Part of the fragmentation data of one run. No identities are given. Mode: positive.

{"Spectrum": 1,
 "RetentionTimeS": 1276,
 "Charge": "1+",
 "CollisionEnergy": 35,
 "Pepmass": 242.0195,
 "peaks": {"133.9665": 47,"149.8641": 44,"154.1776": 42,"165.9925": 38,"192.9897": 52,"194.9872": 168,"195.9878": 1000,"200.9565": 42,"210.9654": 46,"212.9980": 187,"213.9888": 183,"213.9984": 926,"218.0027": 90,"218.9664": 490,"219.0039": 464,"226.9814": 40,"236.0135": 58,"236.9472": 141,"236.9679": 98,"237.0149": 431}}

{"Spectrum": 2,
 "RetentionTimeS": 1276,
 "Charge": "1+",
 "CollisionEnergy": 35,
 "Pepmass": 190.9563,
 "peaks": {"54.8945": 46,"54.9096": 43,"55.0355": 42,"69.0585": 43,"106.9127": 40,"142.0145": 44,"190.9564": 1000}}

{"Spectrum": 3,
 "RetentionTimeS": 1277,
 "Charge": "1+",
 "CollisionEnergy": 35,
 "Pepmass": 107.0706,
 "peaks": {"56.0650": 527,"61.0412": 535,"75.9239": 466,"75.9632": 461,"83.9867": 628,"86.8997": 489,"88.0277": 564,"91.0547": 1000}}

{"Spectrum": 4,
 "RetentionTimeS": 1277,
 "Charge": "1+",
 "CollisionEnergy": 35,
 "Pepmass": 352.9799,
 "peaks": {"91.0529": 104,"105.0958": 104,"192.9897": 901,"211.0000": 1000,"216.0054": 917,"221.0038": 116,"234.0162": 483,"239.0208": 169,"276.8596": 115,"304.7755": 135}}

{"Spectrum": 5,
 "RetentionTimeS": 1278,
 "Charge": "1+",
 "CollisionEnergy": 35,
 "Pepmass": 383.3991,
 "peaks": {"103.0664": 249,"204.1656": 349,"220.2538": 1000,"232.2701": 259,"235.9658": 261,"266.9575": 635,"290.9256": 562,"308.9358": 615,"379.6530": 390}}

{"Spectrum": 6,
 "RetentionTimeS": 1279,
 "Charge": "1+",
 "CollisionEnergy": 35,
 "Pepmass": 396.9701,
 "peaks": {"98.8904": 212,"191.0877": 271,"192.9893": 459,"207.9412": 228,"210.9999": 593,"216.0058": 1000,"234.0163": 686,"239.0220": 272,"274.9598": 282,"318.0153": 258,"326.8859": 328,"370.8965": 372}}

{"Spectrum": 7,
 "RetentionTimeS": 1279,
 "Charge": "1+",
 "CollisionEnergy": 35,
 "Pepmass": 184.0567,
 "peaks": {"100.0250": 71,"117.0512": 374,"118.0352": 191,"119.9876": 70,"120.0328": 51,"134.9992": 34,"135.0615": 314,"136.0000": 46,"136.0457": 255,"136.9966": 215,"137.9974": 882,"138.0433": 50,"143.0302": 206,"143.0487": 80,"154.0107": 46,"155.0069": 407,"156.0078": 1000,"160.0123": 52,"160.9238": 42,"161.0133": 357,"161.0408": 604,"161.0592": 117,"177.0270": 37,"178.0232": 109,"178.9342": 69,"179.0239": 441,"179.0514": 205,"184.0567": 46}}

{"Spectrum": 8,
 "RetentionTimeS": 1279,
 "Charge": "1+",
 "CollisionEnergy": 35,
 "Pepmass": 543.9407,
 "peaks": {"60.0398": 231,"98.9986": 211,"121.0597": 203,"169.2021": 245,"174.0144": 317,"218.9973": 617,"219.0105": 450,"231.0787": 256,"233.8477": 209,"237.8641": 232,"251.9813": 266,"292.9581": 1000}}

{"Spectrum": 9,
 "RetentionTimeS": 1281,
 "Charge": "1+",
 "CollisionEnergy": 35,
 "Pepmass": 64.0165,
 "peaks": {"55.2647": 1000}}

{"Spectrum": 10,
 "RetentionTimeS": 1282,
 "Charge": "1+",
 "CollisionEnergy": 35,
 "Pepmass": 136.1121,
 "peaks": {"121.0888": 20,"136.1121": 1000}}

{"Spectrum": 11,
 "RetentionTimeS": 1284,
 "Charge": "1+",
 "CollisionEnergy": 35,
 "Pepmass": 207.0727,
 "peaks": {"53.0685": 118,"78.1034": 131,"100.0247": 395,"143.0300": 1000,"161.0406": 377,"179.0057": 322,"187.8802": 147,"197.0857": 143,"198.9709": 367}}

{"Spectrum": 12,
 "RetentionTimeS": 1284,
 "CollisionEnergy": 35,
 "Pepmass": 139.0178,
 "peaks": {"56.9656": 1000,"59.0083": 87,"97.9918": 300,"98.0962": 100,"106.9750": 108,"116.0022": 354,"134.0126": 377}}

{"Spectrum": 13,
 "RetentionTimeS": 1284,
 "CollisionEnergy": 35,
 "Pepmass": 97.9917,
 "peaks": {"56.9657": 1000}}

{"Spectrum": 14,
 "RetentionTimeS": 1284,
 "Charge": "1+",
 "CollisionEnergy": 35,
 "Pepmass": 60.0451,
 "peaks": {"60.0452": 1000,"60.0815": 8}}

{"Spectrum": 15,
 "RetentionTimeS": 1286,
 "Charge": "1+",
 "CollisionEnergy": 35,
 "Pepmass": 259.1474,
 "peaks": {"76.9125": 112,"133.1758": 93,"209.9682": 167,"210.9645": 134,"211.2384": 89,"212.9621": 211,"212.9763": 1000,"212.9888": 619,"215.9783": 146,"215.9890": 817,"217.1588": 105,"217.9946": 132,"230.9323": 142,"230.9436": 202,"235.9923": 937,"236.0049": 313,"253.9795": 136}}

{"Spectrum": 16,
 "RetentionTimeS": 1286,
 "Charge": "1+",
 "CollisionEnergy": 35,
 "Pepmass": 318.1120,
 "peaks": {"77.0089": 23,"128.0559": 52,"201.0069": 59,"219.0173": 105,"230.0329": 128,"248.0436": 559,"254.0330": 281,"267.1023": 20,"268.0493": 101,"270.0643": 250,"272.0441": 132,"272.0804": 185,"277.0857": 33,"286.0590": 66,"288.0747": 166,"290.0905": 846,"294.9380": 21,"295.0959": 718,"313.1064": 1000,"318.1112": 105}}

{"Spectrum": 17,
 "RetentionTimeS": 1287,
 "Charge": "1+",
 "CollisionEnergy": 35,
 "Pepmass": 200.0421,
 "peaks": {"67.0251": 72,"74.0971": 87,"86.8884": 67,"99.9709": 74,"132.9659": 136,"134.0126": 68,"134.9992": 190,"135.9998": 452,"139.1711": 70,"150.9767": 338,"152.9741": 113,"153.0094": 150,"154.0103": 646,"159.0158": 553,"168.9872": 136,"176.0256": 131,"176.9800": 120,"177.0265": 1000,"194.9869": 821}}

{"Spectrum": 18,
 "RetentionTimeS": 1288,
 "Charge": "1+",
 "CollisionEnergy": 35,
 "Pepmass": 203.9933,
 "peaks": {"68.0737": 27,"75.9203": 31,"75.9246": 28,"82.9864": 29,"86.8844": 28,"91.0693": 28,"107.1411": 30,"136.9876": 74,"154.9981": 1000,"160.0037": 82,"173.0086": 312,"178.0141": 590,"180.9092": 85,"180.9775": 40,"180.9921": 59,"196.0251": 52,"198.9194": 42,"198.9881": 48,"199.0030": 66}}

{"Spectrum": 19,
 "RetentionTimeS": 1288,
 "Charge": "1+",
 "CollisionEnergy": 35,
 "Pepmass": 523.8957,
 "peaks": {"75.9953": 252,"99.9969": 219,"107.0660": 256,"174.1222": 240,"209.2648": 269,"261.9069": 249,"272.9621": 1000,"298.9418": 284,"366.4128": 290,"371.3040": 209,"379.7702": 250,"481.2799": 271}}

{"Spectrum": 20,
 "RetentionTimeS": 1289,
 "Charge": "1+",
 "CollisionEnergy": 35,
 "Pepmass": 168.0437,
 "peaks": {"78.0224": 23,"84.0118": 57,"100.0247": 25,"101.0254": 20,"102.0223": 750,"118.0349": 26,"119.0356": 22,"120.0326": 651,"122.0119": 285,"125.0381": 32,"127.0173": 24,"140.0039": 28,"140.0222": 125,"140.0282": 20,"143.0482": 42,"144.0313": 21,"145.0277": 1000,"163.0198": 50,"163.0382": 361,"168.0438": 91}}

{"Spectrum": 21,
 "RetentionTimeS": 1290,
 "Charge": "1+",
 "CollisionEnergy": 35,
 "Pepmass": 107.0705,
 "peaks": {"57.0727": 480,"75.9072": 507,"75.9585": 494,"82.0976": 481,"91.0548": 1000}}

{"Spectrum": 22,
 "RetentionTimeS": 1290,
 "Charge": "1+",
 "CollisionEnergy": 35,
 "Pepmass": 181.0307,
 "peaks": {"116.9885": 59,"134.9988": 950,"153.0093": 1000,"158.0148": 316,"176.0253": 487}}

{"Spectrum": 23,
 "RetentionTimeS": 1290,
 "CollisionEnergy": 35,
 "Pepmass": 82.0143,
 "peaks": {"56.9655": 36,"58.9986": 39,"62.0245": 41,"71.0298": 1000,"77.0090": 59,"80.0350": 300,"82.0143": 44}}

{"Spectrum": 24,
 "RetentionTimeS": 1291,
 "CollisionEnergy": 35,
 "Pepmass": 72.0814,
 "peaks": {"53.0393": 7,"55.0550": 211,"56.0503": 11,"57.0581": 80,"72.0815": 1000}}

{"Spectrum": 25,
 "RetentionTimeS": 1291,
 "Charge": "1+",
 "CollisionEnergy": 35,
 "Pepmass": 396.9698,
 "peaks": {"67.0135": 254,"75.8869": 385,"75.9005": 257,"93.9474": 287,"158.9393": 270,"172.8120": 322,"192.9894": 929,"206.9803": 270,"211.0000": 694,"216.0053": 1000,"220.9954": 288,"223.0369": 291,"234.0158": 366,"274.9594": 291,"301.9749": 312,"306.2864": 348,"326.8867": 364,"370.8976": 684,"394.1028": 294}}

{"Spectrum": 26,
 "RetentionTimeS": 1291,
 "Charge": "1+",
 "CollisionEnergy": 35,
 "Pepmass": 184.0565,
 "peaks": {"96.0813": 28,"100.0248": 62,"117.0512": 371,"118.0353": 232,"119.9878": 77,"134.9989": 50,"135.0617": 258,"135.9997": 53,"136.0457": 183,"136.9963": 291,"137.9974": 798,"138.0431": 42,"143.0303": 195,"143.0486": 101,"153.0095": 36,"154.0103": 65,"155.0070": 351,"156.0079": 1000,"160.0127": 98,"160.9236": 51,"161.0133": 266,"161.0408": 416,"161.0591": 108,"178.0230": 104,"178.9339": 84,"179.0238": 472,"179.0515": 215,"179.0695": 45}}

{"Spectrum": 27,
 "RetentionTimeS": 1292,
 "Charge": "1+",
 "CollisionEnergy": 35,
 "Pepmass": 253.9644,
 "peaks": {"55.0463": 56,"63.9895": 55,"76.9131": 51,"106.9129": 46,"159.9474": 50,"203.9129": 50,"212.9383": 935,"220.9240": 156,"230.9489": 1000,"248.9468": 519,"253.9633": 53}}

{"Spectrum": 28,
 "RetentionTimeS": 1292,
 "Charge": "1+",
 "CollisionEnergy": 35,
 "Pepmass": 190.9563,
 "peaks": {"75.9005": 58,"82.8854": 44,"135.1170": 43,"190.9565": 1000}}

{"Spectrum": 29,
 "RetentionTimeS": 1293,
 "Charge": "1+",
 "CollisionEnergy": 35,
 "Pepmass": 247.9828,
 "peaks": {"76.0652": 72,"103.9543": 82,"108.9408": 66,"135.8239": 70,"141.0002": 101,"154.9980": 1000,"160.0038": 106,"171.8574": 78,"173.0089": 338,"178.0141": 886,"180.9772": 78,"198.9699": 89,"203.9935": 90,"206.9338": 256,"224.9439": 372,"226.9583": 85,"241.9419": 84}}

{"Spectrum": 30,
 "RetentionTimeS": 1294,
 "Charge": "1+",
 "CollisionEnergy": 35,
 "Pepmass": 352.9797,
 "peaks": {"66.9024": 132,"165.8264": 139,"191.1725": 135,"192.9893": 1000,"210.9998": 894,"216.0055": 708,"234.0159": 799,"239.0217": 348,"326.8871": 249}}

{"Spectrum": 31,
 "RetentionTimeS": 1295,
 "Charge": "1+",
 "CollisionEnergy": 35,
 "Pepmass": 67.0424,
 "peaks": {"55.0461": 997,"57.2271": 1000,"61.4224": 934,"61.5971": 967}}

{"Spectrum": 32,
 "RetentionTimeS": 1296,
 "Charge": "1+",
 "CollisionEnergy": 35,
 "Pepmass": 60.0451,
 "peaks": {"60.0452": 1000,"60.0815": 6}}

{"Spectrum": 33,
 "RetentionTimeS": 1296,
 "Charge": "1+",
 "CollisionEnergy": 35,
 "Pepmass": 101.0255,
 "peaks": {"50.0793": 369,"59.0611": 1000,"59.9617": 683,"64.0093": 405,"90.9540": 409,"101.0253": 943}}

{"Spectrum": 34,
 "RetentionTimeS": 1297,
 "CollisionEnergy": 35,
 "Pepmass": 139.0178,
 "peaks": {"56.9655": 1000,"57.0155": 76,"94.0635": 67,"97.9916": 107,"116.0022": 196,"134.0124": 284}}

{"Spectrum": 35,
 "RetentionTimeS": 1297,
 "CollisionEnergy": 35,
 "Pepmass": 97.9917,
 "peaks": {"56.9655": 1000}}

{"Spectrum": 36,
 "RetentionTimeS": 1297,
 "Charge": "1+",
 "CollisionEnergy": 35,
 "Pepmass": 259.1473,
 "peaks": {"70.9132": 108,"119.1608": 104,"139.9536": 133,"191.9569": 149,"209.9677": 214,"212.9761": 1000,"212.9886": 814,"215.9824": 400,"215.9957": 481,"217.1586": 170,"230.9325": 126,"230.9444": 131,"230.9986": 217,"235.9702": 137,"235.9920": 869,"236.0044": 369,"253.9676": 168,"253.9799": 126,"254.0148": 129}}

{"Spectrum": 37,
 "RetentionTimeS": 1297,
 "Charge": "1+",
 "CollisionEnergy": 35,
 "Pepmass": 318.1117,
 "peaks": {"128.0559": 52,"146.0661": 28,"201.0071": 65,"219.0170": 110,"220.0277": 47,"230.0331": 137,"234.0280": 21,"248.0436": 495,"254.0329": 228,"268.0489": 93,"268.9453": 22,"270.0643": 186,"272.0438": 151,"272.0800": 182,"277.0862": 39,"286.0604": 52,"288.0750": 172,"290.0903": 771,"293.0806": 28,"294.9382": 29,"295.0957": 687,"313.1064": 1000,"318.1116": 85}}

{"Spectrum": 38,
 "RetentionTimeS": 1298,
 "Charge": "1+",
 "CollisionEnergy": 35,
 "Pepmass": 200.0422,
 "peaks": {"62.0064": 59,"94.0131": 52,"127.9113": 52,"132.9659": 114,"134.9990": 113,"135.9915": 81,"135.9997": 471,"150.9763": 179,"152.9741": 123,"153.0094": 98,"154.0102": 643,"158.0146": 80,"159.0158": 461,"168.9869": 70,"176.0254": 99,"176.0496": 59,"176.9512": 85,"176.9802": 180,"177.0263": 1000,"193.9910": 66,"194.9868": 682,"200.0422": 101}}

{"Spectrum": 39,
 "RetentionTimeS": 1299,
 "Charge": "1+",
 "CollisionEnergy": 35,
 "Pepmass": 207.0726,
 "peaks": {"64.0652": 246,"66.9015": 244,"100.0251": 381,"103.9653": 231,"111.0992": 223,"134.0206": 253,"140.1856": 262,"143.0301": 1000,"161.0406": 470,"179.0063": 234,"180.9605": 284,"198.9708": 750}}

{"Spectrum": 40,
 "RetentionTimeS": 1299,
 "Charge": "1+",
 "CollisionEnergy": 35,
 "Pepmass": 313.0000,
 "peaks": {"62.9287": 85,"76.9036": 125,"86.9998": 91,"91.0547": 1000,"120.0838": 85,"134.9990": 290,"140.9751": 91,"149.0235": 202,"153.0096": 261,"153.9176": 94,"158.0146": 552,"158.9124": 101,"163.0448": 95,"176.0253": 715,"181.0312": 211,"199.0418": 144,"220.2480": 305,"271.1628": 96,"271.9294": 135,"286.9058": 252,"289.9249": 184,"289.9412": 214,"304.9180": 146,"307.9384": 154}}

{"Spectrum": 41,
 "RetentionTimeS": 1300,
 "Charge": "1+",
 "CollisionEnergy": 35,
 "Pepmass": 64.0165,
 "peaks": {"50.8392": 922,"51.1055": 1000,"54.9739": 896}}

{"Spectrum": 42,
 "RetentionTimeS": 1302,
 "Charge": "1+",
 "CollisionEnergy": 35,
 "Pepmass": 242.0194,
 "peaks": {"91.1231": 48,"138.9536": 48,"151.9774": 66,"174.9936": 45,"178.2091": 43,"194.9871": 169,"195.9877": 963,"212.0016": 51,"212.9978": 231,"213.9890": 152,"213.9985": 1000,"218.0034": 53,"218.9662": 524,"218.9824": 158,"219.0038": 515,"228.9365": 46,"231.9994": 57,"236.0145": 49,"236.9474": 135,"236.9684": 95,"237.0155": 349}}

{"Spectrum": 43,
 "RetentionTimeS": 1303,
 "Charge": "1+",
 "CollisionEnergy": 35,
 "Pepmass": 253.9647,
 "peaks": {"53.0442": 44,"69.9894": 40,"75.8952": 45,"111.0024": 41,"188.9779": 51,"212.9383": 881,"229.7395": 58,"230.9488": 1000,"248.9467": 537,"253.9647": 94}}

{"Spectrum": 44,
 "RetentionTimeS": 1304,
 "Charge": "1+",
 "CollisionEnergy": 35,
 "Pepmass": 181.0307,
 "peaks": {"116.9885": 61,"134.9989": 936,"153.0094": 1000,"158.0148": 324,"176.0254": 503}}

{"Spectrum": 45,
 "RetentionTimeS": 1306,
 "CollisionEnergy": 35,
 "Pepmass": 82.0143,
 "peaks": {"58.9986": 51,"62.0245": 59,"71.0298": 1000,"77.0090": 61,"80.0350": 263,"82.0144": 60}}

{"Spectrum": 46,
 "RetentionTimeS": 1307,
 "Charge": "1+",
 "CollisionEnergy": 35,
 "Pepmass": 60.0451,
 "peaks": {"60.0451": 1000,"60.0816": 7}}

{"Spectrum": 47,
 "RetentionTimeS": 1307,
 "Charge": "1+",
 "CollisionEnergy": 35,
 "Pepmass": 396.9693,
 "peaks": {"53.9215": 100,"86.9354": 111,"131.8598": 116,"192.9895": 408,"214.2450": 1000,"214.2579": 546,"216.0055": 432,"222.1073": 117,"234.0161": 260,"239.0216": 230,"240.9503": 119,"277.0101": 126,"304.9062": 133,"320.8842": 125,"322.8580": 131,"326.8848": 159,"370.8979": 272,"385.1995": 121}}

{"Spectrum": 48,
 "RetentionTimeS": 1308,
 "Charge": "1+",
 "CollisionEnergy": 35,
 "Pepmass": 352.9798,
 "peaks": {"120.9756": 126,"160.9075": 126,"192.9891": 928,"210.9998": 836,"216.0054": 1000,"233.0680": 138,"234.0155": 950,"239.0210": 393,"298.8830": 160}}

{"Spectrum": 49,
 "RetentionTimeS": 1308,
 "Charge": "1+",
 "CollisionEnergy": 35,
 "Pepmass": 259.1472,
 "peaks": {"67.0978": 96,"73.0152": 102,"94.9428": 96,"113.0223": 110,"118.9020": 91,"123.9526": 89,"129.9523": 90,"175.1116": 94,"191.9568": 120,"194.9516": 94,"208.9668": 103,"209.9676": 172,"212.9620": 135,"212.9638": 156,"212.9762": 1000,"212.9886": 686,"213.1644": 128,"215.9951": 739,"230.8345": 95,"230.9319": 93,"230.9988": 154,"232.9829": 114,"235.9696": 145,"235.9921": 620,"236.0047": 283,"241.1610": 88,"248.9448": 101,"253.9787": 314}}

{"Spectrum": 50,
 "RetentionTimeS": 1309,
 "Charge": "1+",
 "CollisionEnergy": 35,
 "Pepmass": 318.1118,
 "peaks": {"201.0066": 65,"219.0171": 91,"220.0326": 39,"220.0452": 31,"230.0328": 126,"234.0284": 27,"248.0437": 439,"254.0331": 231,"268.0491": 99,"270.0644": 197,"272.0439": 156,"272.0796": 181,"286.0594": 29,"288.0750": 136,"290.0903": 819,"293.0799": 29,"294.9360": 26,"295.0959": 716,"313.1065": 1000,"318.1123": 73}}

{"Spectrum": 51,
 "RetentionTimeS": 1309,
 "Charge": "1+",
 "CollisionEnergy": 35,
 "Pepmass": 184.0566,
 "peaks": {"80.1014": 29,"89.8620": 30,"100.0247": 65,"117.0511": 362,"118.0351": 288,"119.9875": 120,"135.0616": 378,"135.9998": 87,"136.0457": 207,"136.9964": 380,"137.9974": 932,"138.0437": 34,"143.0302": 144,"143.0487": 89,"149.8851": 31,"154.0103": 57,"155.0070": 321,"156.0078": 1000,"160.0128": 72,"160.9236": 74,"161.0132": 300,"161.0408": 529,"161.0590": 138,"161.0658": 31,"178.0231": 127,"178.9339": 108,"179.0239": 487,"179.0512": 230}}

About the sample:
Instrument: Q Exactive
Study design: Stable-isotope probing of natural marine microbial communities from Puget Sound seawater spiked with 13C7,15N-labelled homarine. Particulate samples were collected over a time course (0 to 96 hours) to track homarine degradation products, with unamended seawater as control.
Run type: pooled QC
Method: HILIC positive mode DDA
Sample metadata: material: Marine particulate matter; chromatography: HILIC; SeQuant ZIC- pHILIC (150 x 2.1mm,5um)
Title: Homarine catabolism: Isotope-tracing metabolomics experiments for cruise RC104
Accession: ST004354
